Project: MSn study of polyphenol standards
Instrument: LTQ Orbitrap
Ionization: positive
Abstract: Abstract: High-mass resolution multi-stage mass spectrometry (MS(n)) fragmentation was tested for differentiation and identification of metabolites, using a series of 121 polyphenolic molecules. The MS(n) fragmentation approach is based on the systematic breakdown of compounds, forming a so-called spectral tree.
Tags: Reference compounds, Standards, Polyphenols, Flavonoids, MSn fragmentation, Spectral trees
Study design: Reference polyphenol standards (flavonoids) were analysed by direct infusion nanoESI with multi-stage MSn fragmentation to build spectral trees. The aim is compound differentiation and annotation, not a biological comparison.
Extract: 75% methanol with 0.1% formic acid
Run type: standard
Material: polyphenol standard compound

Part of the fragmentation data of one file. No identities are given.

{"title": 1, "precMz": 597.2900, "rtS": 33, "m_z": [579.8506, 579.7363, 578.8510, 578.7369, 565.8351, 564.8353, 550.8890, 550.8425, 550.7721, 546.8268, 537.3026, 534.3968, 532.8248, 529.1788, 528.1877, 526.5557, 526.4752, 526.4413, 526.4059, 523.2670, 467.2617, 461.4978, 461.1857, 443.6928, 443.4763, 443.4040, 443.3375, 443.2879, 443.2333, 443.1338, 409.2192, 409.1870, 351.1758, 248.9628, 201.2424, 198.8974], "rel_int": [20, 43, 69, 100, 24, 67, 19, 34, 10, 10, 17, 19, 20, 8, 12, 9, 12, 9, 11, 9, 11, 14, 21, 8, 12, 8, 16, 10, 11, 12, 11, 9, 8, 13, 11, 11]}

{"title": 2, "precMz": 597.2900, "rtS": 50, "m_z": [579.8521, 579.7364, 578.8516, 578.7367, 565.8354, 564.8355, 551.0750, 550.8854, 550.8436, 550.8085, 537.3322, 534.3850, 532.8267, 526.5351, 526.4726, 526.3275, 523.2855, 521.7134, 509.3147, 467.2612, 461.5166, 461.1859, 442.3831, 442.1871, 442.0268, 441.8978, 441.8672, 441.8375, 409.2183, 400.1455, 351.1766, 350.7524, 309.1667, 248.9101, 248.9006, 198.8941], "rel_int": [22, 35, 65, 100, 18, 72, 7, 14, 26, 13, 13, 11, 17, 15, 17, 11, 11, 7, 8, 10, 13, 18, 12, 14, 9, 12, 8, 13, 8, 7, 9, 7, 8, 9, 9, 8]}

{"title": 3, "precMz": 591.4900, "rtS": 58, "m_z": [573.4422, 573.3983, 572.8881, 559.3858, 545.4938, 545.1597, 545.0433, 544.8581, 544.7866, 533.3793, 531.4763, 531.3997, 531.3696, 531.2953, 530.4600, 526.6385, 526.5909, 526.5532, 526.5140, 526.4909, 526.4258, 523.2218, 523.0605, 503.4007, 465.2162, 461.4880, 455.1859, 455.0731, 442.6678, 442.3699, 442.3169, 442.2340, 442.1333, 419.3497, 397.2308, 248.9136], "rel_int": [7, 10, 9, 5, 7, 6, 100, 10, 7, 6, 12, 13, 10, 5, 11, 5, 6, 5, 7, 6, 6, 6, 11, 6, 10, 6, 13, 29, 5, 5, 7, 8, 7, 6, 10, 8]}

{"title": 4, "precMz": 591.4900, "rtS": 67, "m_z": [573.4341, 573.3992, 572.9104, 572.8223, 545.1569, 545.0436, 544.8593, 544.8078, 544.7766, 534.3872, 533.3820, 531.4727, 531.4033, 531.3632, 531.3271, 531.2955, 530.4612, 526.5283, 526.4639, 526.3596, 523.0621, 517.4233, 465.2168, 461.4949, 455.1892, 455.0740, 442.3425, 442.2938, 442.0226, 441.9763, 441.8324, 419.3480, 397.2288, 365.1036, 248.9113, 198.8946], "rel_int": [4, 5, 3, 3, 4, 100, 4, 3, 4, 4, 4, 6, 6, 3, 3, 3, 6, 3, 6, 4, 10, 3, 4, 5, 6, 29, 3, 5, 5, 4, 3, 5, 8, 3, 4, 5]}

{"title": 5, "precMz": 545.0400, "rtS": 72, "m_z": [527.9490, 526.6195, 526.5798, 526.5242, 526.4598, 526.3062, 477.0564, 476.8135, 472.6544, 461.4984, 438.4471, 438.3886, 438.3422, 438.2458, 438.0778, 437.9535, 437.8935, 437.8592, 437.8197, 437.7781, 437.7471, 437.1127, 436.8165, 425.0023, 417.0065, 378.8433, 364.9806, 347.2661, 339.0449, 334.9707, 322.9697, 267.1015, 262.9487, 198.8961, 156.0241], "rel_int": [3, 3, 4, 8, 11, 4, 100, 3, 2, 3, 2, 3, 6, 3, 5, 3, 4, 3, 3, 3, 4, 3, 2, 29, 3, 3, 84, 3, 4, 5, 10, 3, 25, 10, 2]}

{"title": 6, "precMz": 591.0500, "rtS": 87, "m_z": [573.3966, 571.5007, 571.4389, 545.0442, 531.4725, 531.4388, 531.3658, 531.3267, 531.2991, 530.4624, 529.4585, 526.4962, 526.3555, 523.0624, 515.4780, 503.4079, 501.4644, 501.4276, 501.3912, 489.4266, 485.0082, 461.4627, 455.1860, 455.0743, 443.0253, 442.9175, 442.8668, 442.7470, 442.6656, 424.9850, 365.1064, 335.2576], "rel_int": [4, 3, 3, 100, 8, 6, 5, 3, 2, 3, 10, 5, 2, 13, 3, 3, 2, 4, 3, 3, 3, 3, 3, 32, 2, 3, 3, 2, 2, 2, 3, 2]}

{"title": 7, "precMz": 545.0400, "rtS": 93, "m_z": [534.3957, 526.6404, 526.5559, 526.4915, 526.4508, 498.8571, 497.8551, 477.0563, 461.4986, 439.1580, 439.0793, 439.0382, 438.9603, 438.8026, 438.7649, 438.7235, 438.6774, 438.1348, 438.0892, 437.9973, 425.0024, 406.7323, 388.0235, 385.9482, 380.9204, 364.9805, 338.0904, 334.9691, 322.9697, 311.3517, 303.7642, 288.0251, 262.9485, 248.7191, 198.8952, 142.0495], "rel_int": [6, 3, 3, 9, 7, 3, 3, 100, 6, 3, 3, 5, 4, 2, 2, 3, 3, 3, 2, 3, 25, 2, 2, 2, 3, 74, 3, 4, 9, 3, 3, 2, 23, 3, 3, 2]}

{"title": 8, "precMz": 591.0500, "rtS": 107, "m_z": [573.4411, 573.3938, 572.4258, 571.4715, 571.3991, 545.1582, 545.0436, 534.3837, 531.4719, 531.4048, 531.3655, 531.2923, 530.4668, 529.4584, 529.3812, 529.3550, 526.4885, 526.4362, 523.0609, 515.4820, 501.4679, 501.4289, 489.4248, 485.0086, 465.2184, 461.5096, 455.1854, 455.0741, 443.3245, 443.2861, 443.1873, 443.1491, 443.0608, 419.3518, 365.1057, 248.9685], "rel_int": [2, 4, 3, 3, 3, 2, 100, 4, 9, 6, 6, 2, 3, 9, 3, 3, 4, 6, 13, 3, 2, 4, 4, 3, 3, 3, 3, 32, 3, 2, 2, 3, 3, 2, 2, 3]}

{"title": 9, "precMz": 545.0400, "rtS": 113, "m_z": [534.3897, 527.1483, 526.5533, 526.4662, 526.3289, 499.1521, 479.3927, 477.0562, 461.5247, 461.4878, 452.9205, 444.7383, 439.2407, 438.9724, 438.8707, 438.8064, 438.4638, 430.4504, 425.0022, 397.7374, 383.4164, 364.9805, 351.0334, 334.9709, 322.9698, 313.2341, 262.9485, 231.2646, 224.0203, 219.8823, 217.0542, 198.9789, 166.8412, 151.1044, 143.1002], "rel_int": [6, 4, 7, 21, 8, 4, 5, 100, 6, 4, 4, 4, 4, 4, 6, 6, 5, 3, 30, 4, 5, 79, 4, 6, 7, 4, 25, 3, 4, 4, 4, 6, 3, 3, 4]}

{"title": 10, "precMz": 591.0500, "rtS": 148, "m_z": [573.3965, 572.8860, 572.8283, 571.4911, 571.4175, 545.1581, 545.0434, 544.8619, 544.8065, 543.8701, 543.8201, 531.4737, 531.4020, 531.3676, 531.3261, 531.2999, 530.4617, 529.4586, 529.3828, 526.4976, 526.4545, 526.4031, 523.2274, 523.0602, 516.4827, 515.4789, 503.4056, 501.4275, 501.3894, 489.4281, 465.2188, 461.4860, 455.1877, 455.0732, 443.0630, 248.9298], "rel_int": [12, 7, 12, 11, 11, 9, 100, 10, 9, 8, 12, 30, 20, 15, 10, 9, 14, 30, 7, 9, 9, 8, 8, 15, 7, 11, 8, 13, 8, 11, 14, 9, 17, 31, 10, 10]}

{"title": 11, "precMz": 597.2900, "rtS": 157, "m_z": [579.8498, 579.7360, 578.8524, 578.7372, 577.7947, 565.8345, 564.8349, 550.8856, 550.8423, 546.8259, 537.3314, 537.3058, 536.7864, 532.8759, 532.8259, 526.5638, 526.5134, 526.4483, 526.3654, 499.1252, 467.2613, 461.5318, 461.1868, 442.8307, 442.7732, 442.7155, 442.6513, 442.5280, 442.3300, 409.1771, 381.1911, 351.1771, 339.0712, 314.8976, 248.9241, 198.8974], "rel_int": [20, 36, 66, 100, 8, 18, 72, 14, 35, 12, 11, 13, 8, 7, 28, 10, 16, 29, 8, 7, 11, 9, 35, 7, 14, 13, 7, 13, 7, 8, 11, 8, 7, 7, 10, 15]}

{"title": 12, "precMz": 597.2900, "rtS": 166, "m_z": [579.8502, 579.7361, 578.8522, 578.7365, 577.7971, 565.8353, 564.8354, 550.8862, 550.8420, 546.8314, 537.3405, 537.2949, 536.2891, 532.8270, 528.1895, 526.5826, 526.4875, 526.4192, 467.2599, 461.1868, 443.3407, 443.2016, 443.1256, 443.0759, 442.9924, 442.9077, 442.7927, 442.6537, 377.4079, 314.8996, 307.1522, 277.1436, 257.0420, 248.9523, 198.9008, 154.0535], "rel_int": [23, 30, 70, 100, 7, 19, 66, 21, 33, 10, 9, 8, 7, 29, 9, 11, 26, 10, 9, 35, 7, 8, 11, 14, 12, 13, 9, 10, 7, 9, 7, 6, 7, 13, 11, 7]}

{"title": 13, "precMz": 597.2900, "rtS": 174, "m_z": [579.8499, 579.7352, 578.8522, 578.7368, 577.7943, 565.8344, 564.8339, 550.8850, 550.8425, 549.8602, 546.8242, 537.3375, 537.3105, 534.3830, 532.8249, 528.1898, 526.4775, 526.3277, 526.2803, 523.2883, 467.2596, 461.5307, 461.1868, 443.4995, 443.4293, 443.3501, 443.2168, 443.0261, 409.1805, 381.1873, 353.1909, 351.1796, 339.0638, 314.9015, 248.9921, 198.9029], "rel_int": [22, 33, 62, 100, 10, 23, 59, 23, 33, 7, 9, 13, 10, 9, 28, 11, 38, 8, 6, 10, 10, 9, 31, 8, 16, 8, 11, 7, 7, 10, 7, 6, 9, 12, 9, 10]}

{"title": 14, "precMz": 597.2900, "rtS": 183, "m_z": [579.8502, 579.7364, 578.8526, 578.7364, 565.8346, 564.8354, 550.8844, 550.8407, 550.8034, 550.4048, 549.8608, 546.8322, 537.3317, 537.3058, 534.3952, 532.8254, 529.0211, 526.4951, 526.4313, 526.3803, 526.2950, 467.2642, 461.5335, 461.4974, 461.1862, 443.9382, 443.8492, 443.8024, 443.7481, 381.1935, 367.2085, 351.1781, 335.1813, 295.1516, 249.0201, 249.0031], "rel_int": [26, 38, 61, 100, 20, 63, 18, 36, 10, 6, 7, 8, 7, 9, 6, 27, 6, 13, 18, 8, 7, 11, 7, 20, 36, 10, 9, 9, 6, 6, 7, 8, 6, 6, 8, 8]}

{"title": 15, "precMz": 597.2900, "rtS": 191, "m_z": [579.8507, 579.7358, 578.8522, 578.7371, 565.8345, 564.8344, 551.8315, 550.8859, 550.8425, 546.8208, 537.3322, 537.3090, 534.3793, 532.8730, 532.8266, 529.1841, 526.5001, 526.4592, 526.4257, 526.3369, 467.2635, 461.1870, 444.6594, 444.4117, 444.3813, 444.3160, 444.2543, 444.1844, 444.0674, 443.9879, 339.0511, 314.9022, 295.1498, 249.0133, 237.1090, 198.9043], "rel_int": [26, 44, 58, 100, 19, 67, 6, 18, 39, 8, 13, 15, 10, 10, 27, 6, 17, 8, 22, 9, 8, 38, 7, 7, 9, 7, 10, 17, 11, 11, 9, 7, 10, 7, 8, 9]}

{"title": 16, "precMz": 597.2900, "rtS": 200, "m_z": [579.8507, 579.7374, 578.8530, 578.7369, 565.8356, 564.8350, 550.8855, 550.8430, 550.8058, 550.7689, 549.8602, 546.8260, 537.3050, 536.2864, 534.4022, 532.8725, 532.8267, 526.5101, 526.4115, 526.2012, 523.2910, 467.2619, 467.2182, 461.5151, 461.1860, 444.8224, 444.7758, 444.6942, 444.4355, 444.3922, 444.1875, 402.0350, 314.8989, 249.0447, 210.0068, 198.9038], "rel_int": [26, 40, 65, 100, 19, 61, 25, 33, 14, 7, 8, 10, 11, 6, 9, 8, 34, 15, 10, 6, 9, 12, 8, 13, 39, 13, 11, 15, 8, 9, 8, 6, 7, 9, 6, 12]}

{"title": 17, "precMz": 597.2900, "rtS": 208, "m_z": [579.8513, 579.7353, 578.8527, 578.7369, 577.8000, 565.8360, 564.8364, 550.8857, 550.8427, 546.8293, 537.3343, 537.3035, 534.3979, 532.8260, 529.0220, 526.6219, 526.5741, 526.4423, 526.3499, 509.2353, 467.2613, 461.4893, 461.1874, 445.6702, 445.3266, 445.2258, 445.1802, 445.1255, 445.0428, 445.0085, 444.9380, 444.8434, 444.7573, 381.1873, 339.0550, 295.1539], "rel_int": [26, 40, 60, 100, 6, 20, 73, 22, 34, 9, 13, 17, 14, 35, 10, 7, 8, 29, 7, 8, 13, 12, 32, 7, 8, 8, 19, 7, 9, 7, 7, 10, 8, 7, 7, 7]}

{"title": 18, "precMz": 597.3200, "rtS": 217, "m_z": [579.8519, 579.7366, 578.8519, 578.7371, 565.8350, 564.8356, 560.8401, 551.0765, 550.8846, 550.8417, 550.7692, 546.8258, 537.3041, 532.8257, 528.1868, 526.4530, 526.3596, 467.2616, 461.1854, 445.7207, 445.5151, 445.4414, 445.4080, 445.3311, 445.3137, 445.1093, 445.0000, 409.2202, 369.1839, 367.2102, 353.1959, 353.1601, 249.1039, 237.1085, 226.9526, 198.9066], "rel_int": [19, 32, 60, 100, 15, 63, 7, 7, 19, 34, 8, 9, 13, 27, 7, 17, 8, 14, 29, 7, 10, 13, 15, 7, 8, 8, 6, 8, 6, 6, 7, 6, 8, 7, 6, 13]}

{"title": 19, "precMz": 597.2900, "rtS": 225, "m_z": [579.8518, 579.7360, 578.8530, 578.7364, 577.8094, 565.8366, 564.8353, 553.0299, 550.8856, 550.8416, 546.8262, 537.3018, 532.8726, 532.8253, 526.5316, 526.4206, 526.3929, 526.3534, 467.2625, 461.1869, 446.1873, 446.1154, 445.9913, 445.9414, 445.8594, 445.7509, 445.7183, 445.6759, 445.3579, 445.3138, 412.5014, 351.1772, 343.2711, 339.0544, 249.1108, 211.0137], "rel_int": [29, 40, 71, 100, 8, 20, 73, 9, 25, 34, 10, 13, 9, 27, 13, 9, 8, 10, 9, 32, 10, 9, 8, 10, 8, 11, 9, 9, 10, 10, 8, 10, 9, 10, 11, 8]}

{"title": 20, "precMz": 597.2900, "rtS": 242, "m_z": [579.8505, 579.7366, 578.8514, 578.7372, 565.8337, 564.8355, 551.0845, 550.8427, 546.8273, 546.1170, 537.3068, 536.3381, 532.8262, 528.1922, 526.5013, 526.4629, 526.4238, 510.2814, 490.2940, 467.2602, 461.4936, 461.1878, 446.3239, 446.1988, 446.0619, 445.9509, 445.8951, 445.8561, 445.8013, 445.7319, 353.1906, 351.1768, 331.0015, 295.1523, 237.1106, 201.2561], "rel_int": [21, 38, 61, 100, 18, 72, 8, 39, 8, 7, 14, 7, 25, 8, 9, 19, 28, 8, 7, 14, 17, 27, 8, 13, 10, 8, 8, 18, 11, 8, 8, 7, 7, 9, 9, 7]}

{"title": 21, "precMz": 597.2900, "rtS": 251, "m_z": [579.8486, 579.7345, 578.8516, 578.7367, 565.8348, 564.8353, 560.7639, 550.8853, 550.8425, 546.8219, 537.3345, 537.3012, 536.2864, 532.8254, 526.6243, 526.5049, 526.4650, 526.4185, 526.3435, 523.3209, 467.2621, 461.5108, 461.1865, 446.7331, 446.4606, 446.3681, 446.3382, 446.2498, 446.0346, 445.8845, 388.0919, 381.1874, 342.6623, 314.9002, 295.1526, 198.9075], "rel_int": [23, 42, 66, 100, 22, 67, 8, 21, 35, 11, 9, 7, 6, 31, 8, 7, 19, 16, 12, 7, 12, 7, 26, 9, 7, 13, 8, 8, 16, 8, 7, 10, 7, 7, 11, 15]}

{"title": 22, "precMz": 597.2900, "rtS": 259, "m_z": [579.8516, 579.7361, 578.8521, 578.7371, 565.8357, 565.3281, 564.8354, 550.8860, 550.8415, 546.8276, 537.3373, 537.2997, 534.3860, 532.8256, 529.0210, 526.4279, 526.3918, 523.2941, 509.3002, 467.2622, 461.1873, 446.8417, 446.8006, 446.5332, 446.4740, 446.3680, 446.2457, 446.2154, 428.0437, 388.7396, 351.1808, 311.6655, 295.1506, 249.1850, 239.0889, 198.9080], "rel_int": [31, 37, 67, 100, 28, 7, 70, 26, 38, 12, 12, 11, 9, 29, 8, 30, 14, 7, 9, 10, 32, 10, 8, 17, 11, 8, 13, 7, 7, 8, 7, 6, 8, 8, 7, 17]}

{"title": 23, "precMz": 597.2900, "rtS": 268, "m_z": [579.8501, 579.7362, 578.8524, 578.7373, 565.8342, 564.8353, 560.8433, 551.0768, 550.8875, 550.8439, 550.8058, 546.8264, 537.3435, 537.3002, 532.8275, 529.0310, 526.5752, 526.5177, 526.4692, 467.2628, 461.4873, 461.1867, 452.7243, 447.0449, 446.8927, 446.8486, 446.7843, 446.7409, 446.5437, 446.4412, 353.1554, 351.1758, 339.0493, 295.1497, 237.1074, 198.9108], "rel_int": [27, 43, 70, 100, 23, 67, 9, 8, 19, 34, 17, 10, 11, 10, 29, 9, 10, 13, 16, 10, 16, 28, 8, 10, 13, 8, 21, 10, 12, 10, 8, 8, 14, 8, 10, 11]}

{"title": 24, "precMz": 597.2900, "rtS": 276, "m_z": [579.8511, 579.7366, 578.8516, 578.7375, 565.8330, 564.8344, 560.8389, 550.8854, 550.8420, 546.8241, 537.3380, 537.3033, 532.8245, 526.6583, 526.4756, 526.3527, 526.2775, 526.2089, 467.2630, 467.2198, 461.1870, 461.0431, 446.3796, 446.2131, 446.1113, 446.0808, 446.0522, 446.0079, 445.8716, 445.8318, 445.7853, 445.5089, 445.4768, 409.2198, 377.4395, 339.0746], "rel_int": [26, 32, 73, 100, 22, 60, 8, 15, 32, 10, 9, 12, 30, 7, 15, 11, 11, 9, 14, 8, 31, 8, 9, 7, 12, 14, 9, 15, 8, 9, 11, 10, 9, 9, 8, 11]}

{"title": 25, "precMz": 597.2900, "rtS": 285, "m_z": [579.8510, 579.7361, 578.8519, 578.7366, 565.8358, 564.8345, 560.7462, 552.0291, 550.8856, 550.8421, 550.7708, 546.8242, 537.3401, 537.3029, 532.8246, 528.1893, 526.6354, 526.4630, 526.3992, 526.3586, 497.6656, 467.2593, 461.4956, 461.1881, 447.0804, 447.0372, 446.9241, 446.8033, 446.7104, 446.6558, 381.1863, 367.2058, 351.1766, 339.0510, 249.1841, 198.9115], "rel_int": [22, 34, 66, 100, 26, 72, 7, 7, 14, 33, 7, 12, 10, 12, 24, 7, 9, 19, 12, 9, 7, 7, 14, 22, 9, 7, 11, 9, 13, 9, 7, 8, 9, 8, 13, 10]}

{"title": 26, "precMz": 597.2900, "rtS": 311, "m_z": [579.8499, 579.7355, 578.8526, 578.7371, 577.8029, 565.8359, 564.8351, 550.8853, 550.8425, 546.8211, 537.3306, 537.3050, 536.3253, 532.8255, 526.4776, 526.4189, 526.3734, 510.2741, 467.2593, 461.1859, 460.9221, 447.8583, 447.7592, 447.7259, 447.5261, 447.4498, 447.2547, 447.2287, 447.1135, 447.0314, 381.1870, 377.4228, 339.0697, 309.1674, 295.1515, 198.9132], "rel_int": [34, 36, 68, 100, 9, 22, 70, 20, 41, 10, 11, 13, 9, 33, 14, 8, 12, 10, 11, 25, 9, 9, 11, 9, 20, 10, 11, 12, 9, 12, 11, 13, 11, 8, 10, 14]}

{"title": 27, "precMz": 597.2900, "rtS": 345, "m_z": [579.8510, 579.7368, 578.8514, 578.7375, 565.8369, 564.8347, 550.8862, 550.8439, 550.8066, 546.8251, 537.3403, 537.3062, 536.2967, 534.3837, 532.8265, 526.4103, 510.2763, 467.2595, 461.4714, 461.1861, 448.5341, 448.4763, 448.4436, 448.3807, 448.3580, 448.2221, 448.1659, 448.0765, 439.2280, 367.1721, 353.1937, 351.1782, 344.6713, 339.0391, 309.1681, 295.1510], "rel_int": [27, 39, 75, 100, 22, 75, 19, 33, 16, 8, 15, 12, 8, 16, 28, 36, 9, 13, 12, 26, 16, 9, 14, 10, 10, 16, 9, 9, 8, 10, 8, 10, 8, 14, 10, 9]}

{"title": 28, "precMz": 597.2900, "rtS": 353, "m_z": [579.8500, 579.7357, 578.8524, 578.7365, 565.8354, 564.8346, 560.7554, 550.8876, 550.8444, 550.8054, 549.8623, 538.7736, 537.3056, 536.2911, 534.3870, 532.8271, 526.4919, 526.4177, 526.3395, 511.4390, 509.2704, 461.4791, 461.1862, 448.9254, 448.8645, 448.7999, 448.6863, 448.2883, 448.2150, 381.1885, 367.2096, 251.1258, 249.2974, 249.2805, 249.2676, 198.9176], "rel_int": [28, 40, 72, 100, 26, 72, 8, 16, 37, 12, 8, 9, 11, 9, 12, 24, 12, 47, 9, 8, 8, 11, 23, 10, 8, 10, 8, 11, 8, 11, 9, 9, 8, 8, 9, 12]}

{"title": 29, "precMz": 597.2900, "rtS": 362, "m_z": [579.8491, 579.7356, 578.8516, 578.7372, 565.8338, 564.8350, 553.0444, 550.8877, 550.8427, 546.8254, 537.3411, 537.2972, 532.8274, 526.4302, 526.3918, 467.2574, 461.4711, 461.1872, 448.9047, 448.7816, 448.6819, 448.5387, 448.4219, 448.4120, 448.3203, 448.1817, 448.0815, 425.2483, 381.1871, 339.0375, 303.3688, 295.1518, 266.0934, 249.2823, 239.0895, 204.2298], "rel_int": [27, 37, 84, 100, 22, 69, 10, 26, 41, 12, 13, 12, 29, 12, 10, 11, 14, 22, 7, 11, 12, 9, 18, 18, 9, 18, 10, 7, 8, 15, 7, 10, 7, 17, 9, 8]}

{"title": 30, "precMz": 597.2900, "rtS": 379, "m_z": [579.8506, 579.7369, 578.8521, 578.7366, 565.8338, 564.8359, 550.8862, 550.8427, 546.8252, 537.3365, 537.3021, 537.2728, 532.8251, 526.4370, 526.3897, 467.2589, 461.4800, 461.1878, 452.7353, 448.7834, 448.6867, 448.5435, 448.4799, 448.4387, 448.4010, 448.3653, 448.3278, 448.2730, 448.2141, 448.0368, 447.9735, 409.2177, 339.0441, 295.1509, 277.1375, 198.9191], "rel_int": [28, 32, 63, 100, 22, 79, 17, 32, 18, 9, 13, 9, 20, 25, 26, 11, 19, 22, 11, 13, 11, 15, 8, 17, 14, 9, 8, 16, 11, 11, 8, 11, 13, 9, 8, 13]}
